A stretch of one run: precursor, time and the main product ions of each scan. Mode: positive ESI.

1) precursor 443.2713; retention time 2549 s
443.270:86 387.208:100 331.145:39 275.082:3

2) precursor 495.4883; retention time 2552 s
478.457:32 477.467:100 459.371:9 440.304:13 439.252:31 437.391:17 436.296:9 435.304:17 379.343:8 309.369:15

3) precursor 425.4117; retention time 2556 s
408.353:21 407.370:100 393.450:6 389.461:14 369.347:23 367.395:8 366.395:12 365.415:16 323.169:8 141.075:6

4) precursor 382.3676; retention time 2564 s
382.372:100 364.357:18 354.373:48 323.331:34 305.320:6 271.319:5 123.117:8 109.101:14 97.101:9 95.086:10

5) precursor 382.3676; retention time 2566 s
364.348:13 354.987:6 354.377:100 323.344:15

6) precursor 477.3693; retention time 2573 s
460.346:39 459.536:100 441.470:8 431.516:5 421.366:8 419.494:8 417.403:6 403.412:5 370.206:5 209.225:5

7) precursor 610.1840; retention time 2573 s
418.995:7 415.036:10 400.984:11 355.069:100 299.061:20 285.009:28 281.051:11 239.094:17 221.084:24 149.045:15

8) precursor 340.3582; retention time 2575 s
323.299:58 322.261:39 311.365:100 307.354:5 297.352:4 296.333:57 284.305:46 280.297:29 270.336:9 254.210:5

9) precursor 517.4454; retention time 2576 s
502.463:13 499.504:16 461.354:5 445.516:3 406.205:5 405.337:100 363.349:14

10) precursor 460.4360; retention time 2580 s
460.433:69 443.315:14 442.429:33 415.461:6 404.306:6 400.338:23 377.412:6 343.386:12 131.022:100 113.011:22

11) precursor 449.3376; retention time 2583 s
433.232:5 432.381:8 431.429:100 419.489:5 417.497:4 413.440:11 407.708:4 403.472:5 393.292:9 391.464:9

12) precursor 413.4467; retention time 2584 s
396.442:23 395.332:100 366.453:21 357.382:29 353.360:17 301.179:46 287.316:14 269.144:21 255.181:15 245.168:14

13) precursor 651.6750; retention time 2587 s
633.636:6 595.315:54 590.661:8 539.253:54 528.609:6 424.294:7 326.341:100 185.077:7 184.073:49 118.874:7

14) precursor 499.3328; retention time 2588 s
499.333:16 443.271:100 387.208:23

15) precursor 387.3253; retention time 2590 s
370.341:28 369.398:12 352.343:13 331.192:11 243.280:12 219.113:10 217.145:5 201.133:100 173.079:9

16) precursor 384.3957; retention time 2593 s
367.359:59 366.426:35 342.405:4 324.376:4 323.375:100

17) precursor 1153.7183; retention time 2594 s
1135.916:100 1125.186:45 1115.791:52 1092.407:37 1012.055:26 956.656:27 846.705:54 833.286:31 520.647:39 335.364:28

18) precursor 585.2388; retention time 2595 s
568.349:100 567.702:38 566.570:12 553.662:6 552.675:13 529.499:4 472.507:3 371.358:4 340.053:13 211.172:23

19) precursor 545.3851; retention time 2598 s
528.478:20 527.581:100 526.768:20 500.450:15 489.352:64 488.496:19 487.570:11 485.436:9 471.457:15 433.401:9

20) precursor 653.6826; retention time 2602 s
636.557:4 635.576:6 328.393:51 327.398:100 326.365:46

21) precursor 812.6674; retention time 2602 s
627.531:11 605.548:29 207.998:100 184.073:39 120.966:19

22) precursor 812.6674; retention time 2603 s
725.582:12 714.663:5 627.594:20 605.685:10 488.005:4 487.345:100 431.333:13 326.345:42 207.933:9

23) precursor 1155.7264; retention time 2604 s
1098.823:50 1097.078:47 1064.082:100 1030.095:46 994.739:83 872.585:43 866.668:82 787.509:58 703.563:58 663.638:61

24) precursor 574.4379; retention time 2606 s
557.416:35 556.495:100 555.566:36 542.526:19 537.607:15 516.569:16 487.414:59 461.442:36 308.230:24 263.204:14

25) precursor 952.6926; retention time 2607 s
935.794:22 934.837:4 515.418:4 255.244:100 227.192:64

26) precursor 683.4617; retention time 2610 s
666.442:29 665.680:12 624.563:76 521.604:19 520.588:28 504.606:17 503.575:59 502.574:100 265.248:22 264.255:86

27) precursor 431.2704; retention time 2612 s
413.411:6 375.965:4 375.217:100 343.080:3 320.929:12 318.947:7 314.371:22 118.096:4

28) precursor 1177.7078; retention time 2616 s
1177.707:9 1159.693:3 1133.718:10 886.612:100 885.610:43 884.607:14

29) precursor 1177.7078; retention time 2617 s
1159.867:6 886.769:100 885.810:44 884.782:15

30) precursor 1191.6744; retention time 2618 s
1191.678:15 1147.694:12 900.580:70 884.605:78 542.299:67 380.247:15 321.049:16 279.039:33 261.028:100 170.996:5

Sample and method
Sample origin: Homo sapiens
Instrument: LTQ Orbitrap Velos
Preparation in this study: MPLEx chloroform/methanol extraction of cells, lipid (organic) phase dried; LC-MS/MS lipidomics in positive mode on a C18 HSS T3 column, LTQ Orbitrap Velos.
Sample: time: 36 h; material: primary lung fibroblasts; treatment: mock infection (control); method: lipidomics LC-MS/MS, HSST3 column, positive mode
Dataset: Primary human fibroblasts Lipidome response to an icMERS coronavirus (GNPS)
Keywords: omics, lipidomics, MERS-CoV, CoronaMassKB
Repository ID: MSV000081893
